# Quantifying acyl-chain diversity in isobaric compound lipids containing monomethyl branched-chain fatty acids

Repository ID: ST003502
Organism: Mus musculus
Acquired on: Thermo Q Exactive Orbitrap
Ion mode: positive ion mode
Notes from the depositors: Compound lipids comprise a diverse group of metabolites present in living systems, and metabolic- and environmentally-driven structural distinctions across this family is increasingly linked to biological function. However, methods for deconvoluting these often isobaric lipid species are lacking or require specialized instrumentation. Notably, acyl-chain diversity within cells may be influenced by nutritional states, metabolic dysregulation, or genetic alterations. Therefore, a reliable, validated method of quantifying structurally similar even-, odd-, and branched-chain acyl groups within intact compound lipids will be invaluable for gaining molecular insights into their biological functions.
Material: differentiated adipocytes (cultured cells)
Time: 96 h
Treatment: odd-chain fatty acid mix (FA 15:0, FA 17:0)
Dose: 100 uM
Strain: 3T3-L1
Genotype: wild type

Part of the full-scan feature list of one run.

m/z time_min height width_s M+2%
734.5470 18.24 7.2e5 7 -
730.4500 18.24 5.0e5 7 -
1117.2841 18.25 5.6e5 6 -
1460.0673 18.25 3.7e6 5 43
1482.0486 18.25 2.0e6 6 46
768.4921 18.26 1.5e6 10 20
794.5527 18.27 1.1e6 8 16
753.0199 18.27 9.4e5 7 -
821.5103 18.27 6.4e5 10 -
1153.7197 18.27 4.0e5 6 32
830.5683 18.28 5.7e5 8 -
1510.0865 18.28 3.8e5 6 42
822.7518 18.30 1.0e6 4 -
820.7371 18.30 8.5e5 3 -
848.7690 18.30 8.0e5 3 -
850.7845 18.30 5.8e5 3 -
762.5054 18.33 3.7e6 7 -
802.5342 18.33 2.3e6 8 -
784.4877 18.33 6.6e5 7 19
461.3617 18.33 5.9e5 49 -
712.4901 18.34 6.7e5 8 -
724.4905 18.36 6.3e5 7 -
469.3279 18.37 6.4e5 16 -
415.2716 18.37 3.6e5 20 -
822.7525 18.39 1.4e6 3 -
848.7686 18.39 1.4e6 3 -
820.7373 18.39 1.2e6 3 -
850.7834 18.39 1.0e6 3 25
435.3210 18.39 7.1e5 18 -
824.7665 18.39 6.6e5 3 -
846.7531 18.39 6.0e5 3 -
876.7993 18.39 5.8e5 3 -
818.7220 18.39 4.4e5 3 -
874.7838 18.39 3.7e5 3 -
716.5217 18.40 7.0e5 9 -
750.5056 18.44 1.2e6 8 -
662.4743 18.44 5.7e5 7 9
720.4953 18.44 4.7e5 7 -
608.4639 18.44 4.5e5 7 -
531.4069 18.45 8.4e5 22 -
664.6955 18.45 3.7e5 14 -
814.5341 18.47 9.9e5 6 17
677.5580 18.49 6.4e5 8 11
778.5341 18.50 3.3e6 8 -
742.5369 18.50 3.2e6 8 13
732.4537 18.50 8.7e5 6 -
710.4718 18.52 3.7e6 7 -
1375.9734 18.53 5.7e5 5 30
1397.9557 18.53 3.7e5 5 39
818.5678 18.54 2.1e6 8 16
547.4714 18.54 1.1e6 7 -
481.4719 18.54 5.9e5 7 -
714.5031 18.56 3.1e6 7 14
750.5413 18.56 1.3e6 7 10
809.5723 18.56 8.2e5 12 -
611.5027 18.56 4.2e5 8 -
704.5211 18.58 2.2e6 8 12
727.5135 18.58 3.7e5 6 -
762.5642 18.58 3.6e5 8 -
325.2728 18.58 3.6e5 12 -
808.5700 18.60 2.1e6 22 -
760.4878 18.60 1.2e6 7 -
802.5344 18.61 3.3e6 6 -
822.7520 18.61 1.1e6 3 -
820.7379 18.61 9.7e5 3 -
848.7691 18.61 9.3e5 3 -
850.7827 18.61 6.9e5 3 -
824.7668 18.61 4.2e5 7 -
846.7538 18.61 4.1e5 3 -
876.7989 18.61 3.7e5 4 -
818.7199 18.61 3.5e5 3 -
703.5740 18.63 6.6e5 8 -
623.3840 18.63 3.9e5 7 -
1410.0487 18.63 3.8e5 4 41
1498.0822 18.64 1.3e6 6 41
1407.0945 18.64 4.3e5 6 52
1222.8464 18.64 3.7e5 7 39
1475.0891 18.64 3.5e5 9 -
1194.8166 18.65 2.6e6 6 33
575.5026 18.65 1.0e6 19 -
808.5067 18.65 6.3e5 8 -
828.5513 18.65 5.5e5 9 -
859.5294 18.65 5.3e5 7 -
688.5259 18.65 4.6e5 8 -
756.4963 18.67 1.3e6 9 13
599.5022 18.68 2.2e6 7 9
1458.0484 18.68 1.6e6 6 38
741.0213 18.68 8.5e5 4 -
1474.0841 18.68 4.5e5 9 -
1524.0987 18.68 4.1e5 8 73
738.5417 18.68 4.0e5 6 -
876.5558 18.68 3.5e5 7 -
625.5179 18.71 2.3e6 9 9
1486.0822 18.71 1.2e6 6 -
885.5487 18.71 5.7e5 9 -
1462.0834 18.73 3.5e6 6 47
752.5571 18.73 9.5e5 7 -
1484.0647 18.73 6.8e5 7 -
902.5725 18.73 5.1e5 9 -
720.5712 18.74 3.6e6 7 6
790.5344 18.74 1.6e6 9 -
741.5524 18.74 7.5e5 7 -
714.5067 18.76 4.2e6 9 12
1488.0981 18.76 2.4e6 5 48
750.5052 18.76 1.5e6 7 -
1512.0978 18.76 1.2e6 5 30
687.5579 18.77 1.4e6 6 -
998.2868 18.77 1.1e6 6 80
586.4373 18.77 1.0e6 6 -
673.5418 18.77 9.6e5 6 12
714.5423 18.77 9.4e5 10 -
782.5123 18.77 8.5e5 9 20
1510.0813 18.77 5.3e5 6 -
778.5721 18.77 3.9e5 4 -
764.5578 18.78 1.2e6 8 -
549.4870 18.78 8.5e5 7 -
737.5555 18.78 7.7e5 10 -
834.5234 18.78 5.2e5 14 -
816.5503 18.81 1.1e6 7 -
536.1645 18.81 5.2e5 8 -
576.5066 18.81 5.1e5 8 -
736.4887 18.81 3.7e5 9 -
776.5212 18.83 1.8e6 6 -
690.5407 18.83 6.7e5 9 -
746.5117 18.83 6.1e5 7 21
820.5828 18.86 7.7e5 7 -
708.4956 18.87 3.4e6 7 11
429.2394 18.87 1.1e6 17 -
435.3211 18.87 5.9e5 16 -
730.4791 18.87 5.5e5 6 13
760.4870 18.88 1.2e6 7 15
716.5589 18.88 8.6e5 24 -
587.5024 18.90 5.2e5 8 -
313.2730 18.90 3.9e5 10 -
686.5559 18.91 8.1e5 7 -
786.5031 18.91 6.2e5 8 19
668.5448 18.91 4.6e5 7 -
767.5747 18.93 3.8e5 8 -
776.5558 18.94 1.1e6 7 -
734.5117 18.94 5.4e5 8 20
698.4722 18.96 7.3e5 6 -
828.5501 18.97 3.6e6 6 16
339.2886 18.97 2.5e6 10 3
792.5488 18.97 1.1e6 7 -
685.6230 18.97 5.3e5 6 16
844.5243 18.97 3.5e5 5 34
726.5061 18.99 3.7e6 7 -
778.5343 18.99 1.7e6 7 -
696.4954 18.99 6.4e5 8 -
854.5651 18.99 6.3e5 7 24
713.5553 18.99 4.7e5 6 -
748.4877 18.99 3.7e5 6 -
691.5738 19.00 3.1e6 7 11
724.4875 19.01 1.9e6 7 -
804.5488 19.03 1.5e6 8 -
822.5851 19.03 9.5e5 8 -
561.4871 19.03 8.4e5 7 -
601.5181 19.03 3.5e5 12 -
625.5182 19.04 1.2e6 6 13
776.5806 19.04 7.0e5 7 -
744.4945 19.04 6.2e5 6 -
1408.0341 19.04 5.4e5 4 -
786.5398 19.04 5.0e5 6 -
1512.0974 19.04 4.5e5 4 -
1462.0806 19.04 4.1e5 6 -
1430.0190 19.04 3.9e5 4 -
822.7523 19.06 1.4e6 5 -
820.7373 19.06 1.3e6 5 -
849.7720 19.06 8.1e5 5 -
850.7833 19.06 7.5e5 4 -
846.7537 19.06 5.2e5 5 -
824.7664 19.06 4.4e5 5 -
876.7985 19.06 4.0e5 3 -
1412.0651 19.07 3.0e6 4 36
723.5144 19.07 1.1e6 7 -
676.5265 19.07 9.7e5 6 -
672.4955 19.07 8.7e5 6 -
522.5965 19.07 7.3e5 9 -
1489.1012 19.07 5.1e5 15 -
1450.0859 19.07 4.1e5 7 -
1434.0455 19.07 3.7e5 5 -
790.5727 19.09 3.9e6 7 -
1409.1028 19.09 3.3e6 5 38
862.6233 19.09 1.2e6 6 -
721.5841 19.09 9.7e5 6 -
820.5833 19.09 9.6e5 10 -
589.5177 19.09 5.7e5 9 -
779.5765 19.09 5.4e5 6 -
816.5496 19.09 5.1e5 4 -
1500.0941 19.09 4.0e5 5 -
1428.1207 19.10 4.1e5 3 -
1438.0764 19.12 4.0e6 5 48
1406.1425 19.12 2.9e6 4 46
1457.1013 19.12 8.4e5 4 39
1497.1268 19.12 6.4e5 4 -
1477.1015 19.12 6.4e5 6 -
1496.1053 19.12 4.5e5 3 -
613.5176 19.13 4.2e6 7 10
1526.1132 19.13 1.1e6 5 73
1502.1111 19.13 9.5e5 7 -
